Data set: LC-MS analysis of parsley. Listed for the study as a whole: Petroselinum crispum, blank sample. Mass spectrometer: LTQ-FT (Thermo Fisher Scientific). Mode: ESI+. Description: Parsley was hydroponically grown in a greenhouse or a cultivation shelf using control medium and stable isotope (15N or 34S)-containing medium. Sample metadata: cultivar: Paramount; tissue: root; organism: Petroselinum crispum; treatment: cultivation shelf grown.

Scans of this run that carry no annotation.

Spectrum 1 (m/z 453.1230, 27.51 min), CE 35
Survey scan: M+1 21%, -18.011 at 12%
252.050; 5
290.067; 6
290.973; 7
301.746; 4
306.149; 5
316.966; 3
321.219; 4
323.036; 11
334.974; 7
366.955; 12
387.466; 13
391.351; 3
407.721; 100
409.137; 13
416.490; 5
434.489; 26
435.436; 7
444.517; 4

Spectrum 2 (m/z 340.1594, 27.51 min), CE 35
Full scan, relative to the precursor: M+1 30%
173.963; 11
240.083; 10
254.316; 12
281.347; 14
287.200; 11
290.690; 13
294.134; 11
296.143; 18
298.875; 10
304.109; 31
305.179; 27
308.260; 29
312.229; 35
321.387; 17
322.203; 65
323.226; 100
324.686; 9
331.191; 23

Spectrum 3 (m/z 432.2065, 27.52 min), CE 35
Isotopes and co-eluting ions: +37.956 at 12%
166.047; 7
252.193; 14
252.833; 36
259.146; 9
270.055; 19
281.960; 7
282.805; 100
285.112; 6
300.228; 11
315.956; 12
333.056; 7
343.880; 10
357.106; 8
367.361; 8
413.325; 13
414.314; 51
415.274; 12
423.812; 8

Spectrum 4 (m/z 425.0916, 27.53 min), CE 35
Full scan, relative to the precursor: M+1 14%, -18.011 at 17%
130.127; 4
203.219; 4
213.193; 100
230.962; 13
248.888; 20
260.997; 27
262.190; 13
303.040; 9
307.221; 4
310.210; 25
320.832; 6
349.260; 6
350.103; 5
378.206; 9
378.852; 43
389.061; 29
406.347; 15
407.079; 80

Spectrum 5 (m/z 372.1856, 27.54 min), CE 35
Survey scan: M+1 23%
114.991; 10
132.974; 3
145.075; 3
163.051; 5
193.157; 3
210.115; 3
222.251; 5
222.897; 32
241.057; 3
258.799; 35
293.148; 4
295.157; 100
308.822; 11
337.139; 5
353.074; 4
354.029; 18
354.813; 92
363.067; 4

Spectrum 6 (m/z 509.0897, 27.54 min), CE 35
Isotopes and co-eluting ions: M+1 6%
289.103; 12
333.090; 100
379.199; 3
391.300; 4
419.122; 3
423.091; 19
440.539; 2
462.905; 4
465.260; 54
490.295; 3
491.111; 2

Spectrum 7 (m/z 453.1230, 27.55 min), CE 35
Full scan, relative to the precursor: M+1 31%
159.125; 5
214.895; 5
290.053; 12
305.356; 7
321.215; 16
323.336; 6
334.996; 17
353.002; 6
363.998; 10
367.220; 7
404.025; 5
407.297; 34
407.958; 100
409.197; 9
416.712; 8
434.133; 8
435.187; 18
436.427; 8

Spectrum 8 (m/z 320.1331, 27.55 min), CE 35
109.013; 12
139.955; 6
141.048; 100
157.989; 32
180.084; 10
200.179; 6
202.023; 6
206.929; 3
218.000; 2
254.146; 2
258.069; 3
261.072; 11
267.104; 30
274.151; 8
284.112; 3
302.101; 28
303.057; 53
310.995; 3

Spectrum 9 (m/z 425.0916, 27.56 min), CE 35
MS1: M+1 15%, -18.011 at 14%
129.869; 6
213.098; 100
231.064; 23
249.131; 7
261.065; 33
262.109; 6
277.001; 6
292.213; 12
302.978; 13
310.333; 27
349.165; 11
350.303; 6
371.078; 6
378.021; 13
379.371; 64
389.157; 36
406.470; 26
407.187; 84

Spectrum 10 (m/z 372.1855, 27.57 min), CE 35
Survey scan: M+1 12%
114.862; 6
132.948; 2
149.972; 3
163.083; 3
192.784; 7
208.937; 2
222.843; 30
240.019; 2
241.124; 2
257.972; 4
258.838; 25
294.262; 13
294.971; 100
308.960; 6
353.817; 12
354.758; 68
362.972; 2

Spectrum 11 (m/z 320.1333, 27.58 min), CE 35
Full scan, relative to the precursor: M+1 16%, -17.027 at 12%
109.028; 14
140.918; 100
157.963; 37
179.983; 8
200.086; 6
201.862; 6
249.092; 3
257.906; 3
261.104; 9
266.261; 6
267.076; 28
274.181; 5
284.057; 5
297.019; 2
302.167; 24
302.975; 51

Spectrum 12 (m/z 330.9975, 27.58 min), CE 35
147.056; 3
150.039; 6
167.905; 8
174.928; 3
177.130; 3
208.974; 2
210.229; 3
253.050; 14
254.908; 6
269.102; 2
272.135; 5
277.323; 3
284.348; 4
286.801; 2
290.020; 100
312.226; 9
313.115; 16
322.294; 5

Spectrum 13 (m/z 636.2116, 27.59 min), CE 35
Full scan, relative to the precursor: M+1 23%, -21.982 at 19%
258.169; 12
308.210; 13
461.916; 57
489.285; 14
512.445; 14
518.281; 13
547.981; 11
554.784; 13
577.595; 22
595.068; 18
610.166; 38
611.455; 19
617.182; 18
618.309; 26
621.781; 14
623.769; 34
624.570; 100
628.959; 11

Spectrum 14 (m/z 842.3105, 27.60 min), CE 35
518.240; 21
571.977; 13
579.993; 19
616.472; 13
678.451; 17
683.280; 12
708.051; 31
713.247; 28
805.174; 18
822.883; 100
824.290; 90

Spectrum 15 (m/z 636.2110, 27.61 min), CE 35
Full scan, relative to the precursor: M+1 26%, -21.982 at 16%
276.981; 26
460.182; 37
474.456; 38
479.552; 51
503.929; 47
564.403; 39
590.244; 40
599.155; 65
608.783; 65
612.363; 64
613.276; 57
617.341; 73
618.261; 100
618.903; 49
620.644; 75
624.185; 84
625.303; 100
626.468; 32

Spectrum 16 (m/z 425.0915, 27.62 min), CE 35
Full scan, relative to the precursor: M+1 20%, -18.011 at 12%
132.150; 4
177.098; 6
213.134; 100
214.077; 10
231.104; 7
261.076; 13
277.012; 7
292.150; 5
308.091; 4
310.192; 27
311.342; 6
379.387; 72
380.289; 16
381.054; 5
389.012; 5
390.115; 8
407.022; 22
408.249; 29

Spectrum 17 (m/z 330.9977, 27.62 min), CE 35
168.030; 7
253.122; 4
255.031; 5
285.189; 3
286.837; 2
289.875; 100
312.726; 13
314.129; 2

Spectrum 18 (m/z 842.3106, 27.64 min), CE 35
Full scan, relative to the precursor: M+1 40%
284.295; 8
364.096; 11
389.304; 68
483.248; 59
508.231; 20
555.097; 16
578.380; 13
622.491; 27
639.354; 57
662.286; 68
685.294; 100
695.235; 51
696.201; 36
710.329; 66
806.959; 44

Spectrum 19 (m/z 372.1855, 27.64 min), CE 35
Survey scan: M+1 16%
166.039; 8
192.864; 12
209.997; 11
211.005; 9
212.065; 9
223.285; 14
255.034; 13
259.941; 12
273.025; 12
287.046; 38
291.180; 10
294.869; 74
296.036; 48
327.156; 17
354.317; 70
354.997; 100
363.835; 20
364.446; 15

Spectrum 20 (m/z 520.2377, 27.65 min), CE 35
166.069; 100
297.703; 3
306.080; 2
308.220; 3
344.118; 3
363.113; 2
390.821; 4
400.300; 3
402.330; 5
422.027; 2
434.406; 3
445.243; 10
470.377; 2
474.224; 3
476.183; 4
501.388; 3
502.180; 15
509.277; 3

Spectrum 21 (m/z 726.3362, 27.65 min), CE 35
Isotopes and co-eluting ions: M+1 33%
309.238; 27
314.766; 31
402.257; 27
417.032; 45
449.229; 70
490.328; 56
518.227; 49
544.267; 29
552.467; 27
553.728; 27
577.903; 42
616.775; 100
631.414; 25
638.055; 36
683.247; 59
708.422; 30
714.094; 65
716.736; 42

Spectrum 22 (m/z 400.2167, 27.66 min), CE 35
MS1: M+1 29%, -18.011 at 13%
158.942; 3
173.036; 6
177.998; 3
192.873; 5
222.783; 4
268.185; 100
271.218; 4
285.137; 4
295.042; 20
313.755; 4
319.142; 5
337.222; 3
354.425; 4
372.320; 4
381.760; 3
382.368; 20
390.457; 4
391.817; 4

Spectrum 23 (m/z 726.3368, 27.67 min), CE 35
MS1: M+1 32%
358.347; 14
402.878; 100
432.206; 33
467.800; 25
485.988; 26
491.194; 56
498.344; 46
541.400; 28
546.373; 10
594.280; 14
607.991; 26
611.576; 17
624.210; 13
662.036; 12
682.471; 27
697.649; 43
708.139; 55
709.459; 17

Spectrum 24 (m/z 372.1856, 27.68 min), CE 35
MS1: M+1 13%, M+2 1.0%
145.934; 7
222.903; 7
235.236; 8
240.074; 7
244.174; 14
255.033; 13
259.031; 11
259.965; 11
269.921; 8
287.181; 9
290.119; 7
294.871; 18
295.993; 23
335.308; 7
353.972; 7
355.120; 100
355.976; 23
363.942; 25

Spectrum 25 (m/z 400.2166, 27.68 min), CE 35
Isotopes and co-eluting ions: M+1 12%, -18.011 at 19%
136.008; 6
241.051; 4
251.033; 3
259.072; 8
268.183; 100
292.997; 5
295.002; 18
314.208; 4
325.907; 4
340.125; 5
365.244; 4
370.011; 5
377.414; 6
380.353; 6
381.377; 3
382.271; 22
383.288; 10
390.808; 9

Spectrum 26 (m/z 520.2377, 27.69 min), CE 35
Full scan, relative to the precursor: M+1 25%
166.060; 100
298.134; 5
343.908; 3
355.212; 3
387.456; 3
401.111; 4
445.320; 3
502.373; 8
503.377; 3

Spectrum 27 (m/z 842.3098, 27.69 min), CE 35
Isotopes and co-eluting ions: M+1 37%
381.399; 10
462.234; 15
525.056; 52
623.081; 20
665.650; 100
674.546; 60
681.242; 66
709.319; 11
713.299; 33
753.257; 24
755.356; 18
763.467; 55
768.422; 34
826.299; 44

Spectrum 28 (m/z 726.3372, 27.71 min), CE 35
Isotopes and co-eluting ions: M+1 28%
248.834; 19
302.195; 70
410.836; 23
491.854; 16
505.039; 14
550.004; 58
551.191; 52
564.281; 38
569.908; 20
576.334; 12
598.500; 11
608.687; 30
612.118; 51
661.646; 24
686.942; 31
688.751; 16
709.137; 100
710.605; 29

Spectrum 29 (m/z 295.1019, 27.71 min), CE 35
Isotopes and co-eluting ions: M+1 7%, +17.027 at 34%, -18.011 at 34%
96.977; 38
108.984; 6
114.992; 84
127.028; 8
132.850; 33
145.008; 37
161.058; 6
166.053; 5
169.103; 6
174.925; 9
217.012; 12
221.180; 6
240.905; 43
249.015; 33
259.080; 82
276.147; 10
277.189; 100
285.188; 7

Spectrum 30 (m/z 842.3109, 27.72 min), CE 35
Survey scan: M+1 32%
418.909; 47
479.373; 48
500.241; 51
514.345; 38
518.138; 11
540.055; 21
607.971; 22
662.653; 83
667.440; 14
705.853; 49
714.277; 100
725.437; 84
799.214; 33
800.665; 26
825.298; 51
